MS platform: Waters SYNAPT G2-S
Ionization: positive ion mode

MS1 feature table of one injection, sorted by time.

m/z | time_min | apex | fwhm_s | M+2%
233.115 | 5.29 | 2.8e3 | 40 | -
163.075 | 5.29 | 2.4e3 | 15 | -
239.059 | 5.29 | 2.0e3 | 32 | -
337.163 | 5.29 | 1.6e3 | 24 | -
107.050 | 5.29 | 1.2e3 | 37 | -
408.133 | 5.29 | 9.8e2 | 32 | -
440.075 | 5.29 | 9.5e2 | 28 | -
254.024 | 5.29 | 9.4e2 | 17 | -
195.069 | 5.29 | 7.5e2 | 53 | -
431.129 | 5.29 | 6.9e2 | 61 | -
331.208 | 5.29 | 4.8e2 | 20 | -
149.907 | 5.29 | 4.7e2 | 20 | -
187.128 | 5.29 | 4.3e2 | 41 | -
113.964 | 5.35 | 3.3e3 | 192 | -
225.146 | 5.35 | 1.9e3 | 12 | -
115.055 | 5.35 | 1.6e3 | 17 | -
191.941 | 5.35 | 1.3e3 | 80 | -
208.944 | 5.35 | 1.1e3 | 80 | -
245.895 | 5.35 | 1.1e3 | 77 | -
130.967 | 5.35 | 9.6e2 | 77 | -
236.939 | 5.35 | 9.3e2 | 77 | -
141.959 | 5.35 | 7.1e2 | 33 | -
251.096 | 5.35 | 6.4e2 | 24 | -
114.972 | 5.35 | 6.2e2 | 70 | -
427.125 | 5.35 | 5.1e2 | 37 | -
123.117 | 5.35 | 4.5e2 | 28 | -
216.941 | 5.35 | 3.0e2 | 28 | -
473.199 | 5.41 | 3.0e3 | 17 | -
190.933 | 5.41 | 2.7e3 | 94 | -
343.133 | 5.41 | 2.6e3 | 17 | -
268.911 | 5.41 | 2.2e3 | 80 | -
151.923 | 5.41 | 7.1e2 | 80 | -
477.171 | 5.41 | 5.6e2 | 53 | -
142.967 | 5.41 | 4.8e2 | 57 | -
131.951 | 5.41 | 4.4e2 | 57 | -
393.148 | 5.49 | 3.8e3 | 28 | -
137.097 | 5.49 | 1.1e3 | 41 | -
447.125 | 5.49 | 8.2e2 | 32 | -
218.929 | 5.49 | 7.7e2 | 77 | -
168.102 | 5.49 | 6.7e2 | 41 | -
